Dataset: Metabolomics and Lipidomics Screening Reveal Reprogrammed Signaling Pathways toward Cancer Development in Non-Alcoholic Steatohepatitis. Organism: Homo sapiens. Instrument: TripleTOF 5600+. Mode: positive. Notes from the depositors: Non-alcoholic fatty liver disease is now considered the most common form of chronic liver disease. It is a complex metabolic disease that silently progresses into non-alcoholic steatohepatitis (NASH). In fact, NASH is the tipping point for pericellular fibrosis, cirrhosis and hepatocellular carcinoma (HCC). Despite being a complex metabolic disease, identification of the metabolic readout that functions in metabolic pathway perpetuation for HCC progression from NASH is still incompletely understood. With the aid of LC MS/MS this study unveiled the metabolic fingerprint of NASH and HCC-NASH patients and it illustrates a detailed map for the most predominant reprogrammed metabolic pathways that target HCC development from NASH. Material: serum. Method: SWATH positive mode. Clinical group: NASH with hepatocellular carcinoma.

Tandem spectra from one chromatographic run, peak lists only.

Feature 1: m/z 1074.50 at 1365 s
strong: m/z 309.281 1050.744 1055.189 1057.245 1058.706 1060.127 1061.732 1062.220 1062.708 1063.187 1064.647 1067.625 1069.661 1070.216 1070.705 1070.762 1072.175 1072.777

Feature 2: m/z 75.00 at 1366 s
strong: m/z 59.049 60.043 69.044
medium: m/z 50.015 51.022 53.001 53.038 56.049 57.055 58.030 58.063 61.028 61.042 63.022 65.037 68.049 70.063 72.080

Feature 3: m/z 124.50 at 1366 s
strong: m/z 59.049 60.045 65.037 67.049 73.065 77.038 78.035 79.053 91.053 92.047 93.058 106.065 107.071 108.080 109.009 109.076 120.080 122.095

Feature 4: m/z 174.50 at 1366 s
strong: m/z 55.054 69.069 102.089 135.115 149.023 153.126 158.153 163.147
medium: m/z 57.070 67.054 79.054 81.069 91.054 93.067 95.085 97.064 107.084 159.157

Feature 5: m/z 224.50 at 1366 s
strong: m/z 55.055 67.055 69.070 81.071 93.070 95.086 119.086 121.102 133.101 135.118 149.024 155.143 161.133 163.148 189.165 205.159 207.174 220.183

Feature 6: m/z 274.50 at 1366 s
strong: m/z 149.024 270.282
medium: m/z 57.070 67.055 81.070 95.086 121.103 123.118 133.102 135.118 137.133 147.117 150.027 161.133 245.228 251.200 263.237 271.285

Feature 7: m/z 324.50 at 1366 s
strong: m/z 69.070 81.070 83.085 95.085 109.102 121.101 135.117 245.225 263.237 281.246 282.248 307.249 309.282 312.365 313.280 315.256 317.263 319.271

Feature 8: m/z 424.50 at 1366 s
strong: m/z 389.344 403.354 405.369 407.337 411.322 413.342 415.356 416.359
medium: m/z 171.132 387.332 391.351 395.332 397.344 401.341 406.357 414.344 417.359 419.333

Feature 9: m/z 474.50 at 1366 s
strong: m/z 309.281 415.358 416.364 433.368 434.373 451.379 467.375 469.389
medium: m/z 391.360 397.348 405.375 431.356 435.379 439.358 449.365 457.368 468.382 470.395

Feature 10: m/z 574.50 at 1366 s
strong: m/z 279.233 281.250 317.269 521.424 539.441 549.452 550.455 550.631 551.371 557.454 558.461 559.470 560.476 561.486 562.490 563.427 564.433 567.463

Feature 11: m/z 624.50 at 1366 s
strong: m/z 355.070 575.464 593.481 603.410 603.518 604.457 605.421 606.428 607.431 608.454 609.456 610.184 613.426 614.433 615.446 616.443 617.457 619.449

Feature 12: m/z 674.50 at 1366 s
strong: m/z 495.264 551.325 552.329 607.389 608.392 663.451 664.456
medium: m/z 439.201 496.267 609.392 665.455 670.504
weak: m/z 309.277 651.451 666.465

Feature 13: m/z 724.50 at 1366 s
strong: m/z 309.282 311.296 607.396 663.457 664.456 701.411 702.419 703.409 714.535 719.498
medium: m/z 184.074 283.265 551.328 665.456 708.512 709.489 715.541 717.486

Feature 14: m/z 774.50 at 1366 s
strong: m/z 184.073 309.282 311.296 753.001 753.511 754.524 756.541 757.446 758.221 758.558 759.563 760.568 761.224 761.517 762.011 762.508 763.519 764.526

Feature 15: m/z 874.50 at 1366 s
strong: m/z 309.275 868.595 869.598 871.590 872.619
medium: m/z 157.122 310.281 311.293 850.567 851.585 855.606 857.564 860.034 860.540 863.568 870.609 872.075 874.495

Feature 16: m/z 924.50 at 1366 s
strong: m/z 912.626 916.661 917.654
medium: m/z 309.279 900.598 904.548 907.602 909.600 913.622 914.620 918.659 919.661
weak: m/z 899.636 915.598

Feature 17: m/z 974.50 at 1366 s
strong: m/z 956.654 960.692 961.693 962.700
medium: m/z 309.280 943.661 957.657 958.653 959.624 966.634
weak: m/z 956.165 972.605

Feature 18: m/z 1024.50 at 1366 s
strong: m/z 1000.677 1004.712 1005.698
medium: m/z 309.283 1001.678 1002.668 1003.661 1006.636 1006.714 1007.697 1015.646 1018.160 1018.671 1022.151 1022.612
weak: m/z 1003.545 1008.658 1020.636

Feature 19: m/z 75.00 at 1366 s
strong: m/z 53.038 59.050 60.045
medium: m/z 51.023 53.002 58.067 61.039 65.039 69.045 70.064 72.081
weak: m/z 55.055 56.050 73.065

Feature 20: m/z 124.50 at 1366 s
strong: m/z 59.048 60.044 65.038 66.044 72.080 73.064 77.037 91.053 92.048 93.057 103.054 106.064 107.071 108.080 109.009 120.079 121.088 122.095

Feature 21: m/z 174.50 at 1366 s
strong: m/z 69.069 135.115 149.022 153.127 158.153
medium: m/z 55.054 57.069 67.053 81.070 93.068 95.084 102.090 107.085 158.096 159.156 163.146 170.095 172.107

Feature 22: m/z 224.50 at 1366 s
strong: m/z 55.054 67.055 69.071 81.071 91.055 93.071 95.086 109.103 121.102 133.102 135.118 149.024 155.144 161.133 163.148 189.164 205.159 207.176

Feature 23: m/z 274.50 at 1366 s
strong: m/z 81.070 149.023 263.236 270.280
medium: m/z 57.070 67.054 69.070 95.086 119.085 121.102 133.100 135.117 137.133 147.116 150.027 245.226 251.200 271.280

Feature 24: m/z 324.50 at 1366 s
strong: m/z 57.071 69.070 81.071 95.087 119.086 121.102 133.097 245.228 263.239 264.242 281.250 282.253 283.263 312.366 313.280 319.275 320.270 321.279

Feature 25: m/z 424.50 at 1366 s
strong: m/z 389.342 403.358 405.374 407.342 411.328 413.344 415.357 416.362
medium: m/z 377.340 387.327 391.355 397.344 401.342 404.360 406.373 414.346 417.359 419.347

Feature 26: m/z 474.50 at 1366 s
strong: m/z 415.357 416.365 433.368 434.373 451.380 467.376 469.389
medium: m/z 263.238 309.280 391.358 397.348 405.374 431.354 449.364 457.370 459.384 468.380 470.395

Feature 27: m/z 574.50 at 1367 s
strong: m/z 279.232 281.247 317.269 521.422 549.451 551.374 553.376 557.360 557.453 558.463 559.470 560.473 561.488 562.491 563.427 564.432 565.443 567.459

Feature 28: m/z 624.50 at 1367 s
strong: m/z 355.068 557.453 575.462 593.472 603.406 604.451 605.422 606.427 607.418 609.457 610.184 611.183 613.422 614.424 615.448 616.447 617.454 619.473

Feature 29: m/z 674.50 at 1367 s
strong: m/z 495.269 551.331 607.395 608.398 663.456 664.458
medium: m/z 439.206 496.272 552.334 609.398 665.465
weak: m/z 651.461 666.465 670.515

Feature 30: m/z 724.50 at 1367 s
strong: m/z 184.075 309.280 311.296 607.393 663.455 664.454 701.410 702.416 703.416 709.494 714.535 717.508 719.492
medium: m/z 551.332 665.462 701.569 708.514 713.453

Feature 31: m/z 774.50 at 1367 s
strong: m/z 184.073 309.281 311.294 521.453 663.451 753.004 754.531 756.561 757.449 757.549 758.556 759.472 760.224 761.510 762.021 763.521 764.518 766.693

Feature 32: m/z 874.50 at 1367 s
strong: m/z 309.279 868.594 871.585 872.634
medium: m/z 311.301 850.555 851.079 851.564 854.585 855.600 856.582 857.591 859.528 861.070 863.565 867.563 869.610 872.081

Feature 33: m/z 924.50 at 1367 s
strong: m/z 912.627 916.657 917.661 918.665
medium: m/z 309.279 899.622 909.596 913.620 919.663
weak: m/z 900.652 902.538 914.627

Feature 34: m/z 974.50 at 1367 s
strong: m/z 956.654 957.671 960.685 961.688
medium: m/z 309.281 943.680 944.666 958.650 962.696
weak: m/z 310.283 959.661 972.321

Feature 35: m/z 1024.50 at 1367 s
strong: m/z 1004.705 1005.714 1006.715
medium: m/z 309.275 1000.690 1001.678 1002.695 1007.685 1018.686 1019.604 1021.580 1021.621 1022.731
weak: m/z 1000.733 1014.200

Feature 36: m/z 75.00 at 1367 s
strong: m/z 59.054 60.044 61.036 69.044
medium: m/z 50.015 51.022 53.002 53.037 55.053 56.048 58.028 58.065 65.035 68.051 70.065 72.080 73.064
weak: m/z 67.047

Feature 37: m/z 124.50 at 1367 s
strong: m/z 59.049 65.039 67.053 72.080 73.064 77.039 79.053 91.055 93.060 103.055 107.073 108.079 109.012 115.055 118.075 120.081 121.026 122.094

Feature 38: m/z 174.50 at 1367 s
strong: m/z 55.054 69.069 135.114 149.024 153.127 158.154 163.149
medium: m/z 57.069 67.053 79.054 81.070 91.053 93.067 95.085 102.091 107.082 121.101 158.098

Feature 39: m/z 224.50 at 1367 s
strong: m/z 55.055 67.055 69.070 81.071 91.054 93.071 95.087 119.086 121.102 133.102 135.116 137.133 149.024 155.144 163.149 189.165 205.160 207.175

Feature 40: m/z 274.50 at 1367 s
strong: m/z 81.069 95.085 149.023 263.236 270.277
medium: m/z 57.069 67.054 69.069 109.100 121.099 123.115 133.099 135.115 137.132 147.116 150.026 245.225 265.251

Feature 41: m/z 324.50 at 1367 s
strong: m/z 69.070 81.070 95.085 121.101 198.146 263.236 265.252 281.248 282.252 283.256 307.250 309.281 312.360 313.281 314.275 321.280
medium: m/z 147.117 245.225

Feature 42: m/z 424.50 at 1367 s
strong: m/z 389.340 403.358 405.371 407.341 411.327 413.342 415.356 416.360
medium: m/z 171.135 387.329 391.355 395.331 397.346 401.342 406.372 414.345 417.357 419.338

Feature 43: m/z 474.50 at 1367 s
strong: m/z 391.355 415.355 416.360 433.365 434.371 451.375 467.371 469.386
medium: m/z 263.235 309.277 397.345 405.370 431.353 449.363 457.367 459.380 468.376 470.392

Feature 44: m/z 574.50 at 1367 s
strong: m/z 279.232 281.248 317.271 521.425 549.452 550.629 551.371 557.360 557.455 558.369 558.461 559.471 560.475 561.486 562.492 563.432 564.434 567.464

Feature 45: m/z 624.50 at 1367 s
strong: m/z 355.068 557.451 575.460 591.457 593.473 603.400 604.444 605.422 606.417 607.427 609.456 610.180 611.184 613.423 614.421 615.448 617.454 619.468

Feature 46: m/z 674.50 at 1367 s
strong: m/z 495.266 551.327 607.389 608.393 663.453 664.456
medium: m/z 439.203 496.269 552.329 609.398 665.460 666.467 670.503

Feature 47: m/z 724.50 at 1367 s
strong: m/z 309.275 311.293 607.388 663.457 664.460 701.407 702.412 714.527 719.498
medium: m/z 184.071 283.260 551.327 608.394 701.574 705.514 709.510 717.485 721.526

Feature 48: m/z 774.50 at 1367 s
strong: m/z 184.072 309.277 311.292 750.522 753.501 756.551 757.463 758.213 758.554 759.578 761.518 762.014 762.520 763.511 764.518 766.700 768.669 772.504

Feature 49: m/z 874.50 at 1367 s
strong: m/z 309.277 868.591 872.631
medium: m/z 157.121 310.277 851.554 855.599 869.605 870.608 871.582
weak: m/z 311.290 850.562 856.605 863.064 863.589

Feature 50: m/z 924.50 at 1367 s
strong: m/z 912.624 916.659 917.662 918.660
medium: m/z 309.279 899.645 909.591 910.610 913.635 919.675

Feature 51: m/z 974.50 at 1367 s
strong: m/z 960.675 961.673
medium: m/z 309.278 939.616 956.653 957.638 962.672 965.685 970.318
weak: m/z 951.627 958.665 963.657 972.587

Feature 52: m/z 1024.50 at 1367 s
strong: m/z 1000.676 1004.702 1005.713
medium: m/z 309.281 988.704 1001.670 1002.684 1003.682 1004.182 1006.712 1007.719 1008.176 1008.742 1015.181 1016.616 1018.217 1021.614 1021.743

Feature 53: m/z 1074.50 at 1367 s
strong: m/z 309.285 1050.682 1054.145 1059.195 1060.666 1061.716 1062.698 1065.186 1069.685 1071.631 1071.688 1072.168
medium: m/z 1054.718 1056.324 1064.602 1065.330 1065.625 1069.150

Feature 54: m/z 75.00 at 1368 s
strong: m/z 59.049 60.045 61.035 69.044 70.064
medium: m/z 51.022 52.017 53.002 53.037 55.054 56.046 57.055 58.028 58.065 60.079 65.038 67.054 72.081

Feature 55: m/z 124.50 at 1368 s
strong: m/z 59.049 65.038 67.048 72.080 73.064 77.036 79.054 80.047 81.069 91.053 93.056 107.066 108.079 109.008 120.080 121.029 121.084 122.095

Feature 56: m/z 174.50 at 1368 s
strong: m/z 135.116 158.154
medium: m/z 55.054 57.070 69.070 81.070 83.085 93.065 95.086 102.091 107.084 149.023 153.129 158.099 159.157 163.147 170.097 172.102

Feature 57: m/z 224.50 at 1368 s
strong: m/z 55.054 67.054 69.069 81.069 93.069 95.084 119.084 121.100 133.100 135.116 137.132 149.023 155.142 161.131 163.147 189.161 205.159 207.171

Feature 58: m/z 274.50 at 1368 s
strong: m/z 149.022 263.234 270.277
medium: m/z 57.069 67.053 69.069 81.069 95.084 109.100 121.099 123.115 133.100 135.116 150.025 155.141 245.224 251.199 265.251

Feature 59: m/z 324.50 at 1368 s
strong: m/z 81.069 93.069 95.085 97.101 121.100 147.116 168.172 245.223 263.237 265.250 281.247 282.250 283.261 309.272 312.360 313.278 321.276
medium: m/z 315.259

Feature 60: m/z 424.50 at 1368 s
strong: m/z 389.338 391.350 403.357 405.370 407.339 411.323 413.340 414.345 415.355 416.357 419.352
medium: m/z 171.135 387.325 390.344 397.341 401.340 406.371 417.340

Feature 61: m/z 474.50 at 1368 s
strong: m/z 391.355 415.354 416.359 433.365 434.372 467.372 469.386 470.390
medium: m/z 309.278 397.344 405.370 413.339 431.351 449.361 451.375 457.365 459.379 468.377

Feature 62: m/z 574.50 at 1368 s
strong: m/z 279.232 281.248 317.271 549.450 550.628 551.374 552.379 557.360 557.454 558.366 558.460 559.471 560.474 561.486 563.430 564.428 565.442 567.461

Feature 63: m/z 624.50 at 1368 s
strong: m/z 355.068 575.468 576.466 593.476 603.398 605.415 606.420 607.409 608.417 609.462 610.182 611.182 613.425 614.422 615.441 617.354 617.451 619.462

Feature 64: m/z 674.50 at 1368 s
strong: m/z 495.269 551.332 607.393 608.399 663.455 664.458
medium: m/z 439.205 496.273 552.336 609.397 665.462 666.461 670.509

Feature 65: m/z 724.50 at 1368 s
strong: m/z 309.275 311.295 607.390 663.452 664.453 701.408 702.412 709.505 714.535
medium: m/z 184.072 665.457 703.426 708.512 715.547 717.489 718.499 719.486 721.515

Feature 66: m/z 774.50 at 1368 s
strong: m/z 184.073 309.277 310.292 311.291 750.485 752.999 753.500 754.513 758.230 758.571 759.218 759.575 761.523 762.015 763.528 764.521 766.526 772.495

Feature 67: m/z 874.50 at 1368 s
strong: m/z 872.630
medium: m/z 309.281 310.283 855.612 856.594 868.601 869.613
weak: m/z 851.567 853.561 862.577 870.603 871.602

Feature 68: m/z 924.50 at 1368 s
strong: m/z 916.653 917.659
medium: m/z 309.284 899.631 910.586 912.628 913.635 918.666 919.641
weak: m/z 901.524 909.592 916.105

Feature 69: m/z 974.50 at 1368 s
strong: m/z 956.645 960.686 961.688
medium: m/z 309.273 939.627 943.658 950.567 952.128 957.656 959.626 962.679 965.624 968.613 972.334
weak: m/z 963.473 971.661

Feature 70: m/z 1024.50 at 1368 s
strong: m/z 1000.666 1004.697 1005.704
medium: m/z 309.274 1001.685 1006.671 1017.117 1017.678 1022.151
weak: m/z 177.115 323.261 1001.459 1003.684 1009.629

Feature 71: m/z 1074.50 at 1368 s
strong: m/z 309.271 323.262 1050.709 1053.738 1059.223 1060.657 1062.191 1062.697 1063.658 1066.705 1069.663 1071.193 1072.672
medium: m/z 1033.736 1053.646 1068.172 1071.128

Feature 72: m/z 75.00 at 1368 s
strong: m/z 53.003 59.050 60.045 61.037 65.038 69.044 70.065
medium: m/z 50.017 51.022 53.038 54.043 55.053 60.081 67.054 68.047 72.047 72.082 73.067

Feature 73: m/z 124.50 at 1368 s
strong: m/z 59.049 65.039 67.050 72.082 73.065 77.040 78.038 79.054 80.050 91.055 93.059 106.068 107.073 109.012 120.082 121.031 121.086 122.097

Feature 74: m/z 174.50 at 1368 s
strong: m/z 69.069 135.115 153.126 158.152
medium: m/z 55.053 57.069 67.054 81.068 83.083 93.068 95.084 102.090 107.083 149.022 158.099 159.155 163.146 172.103
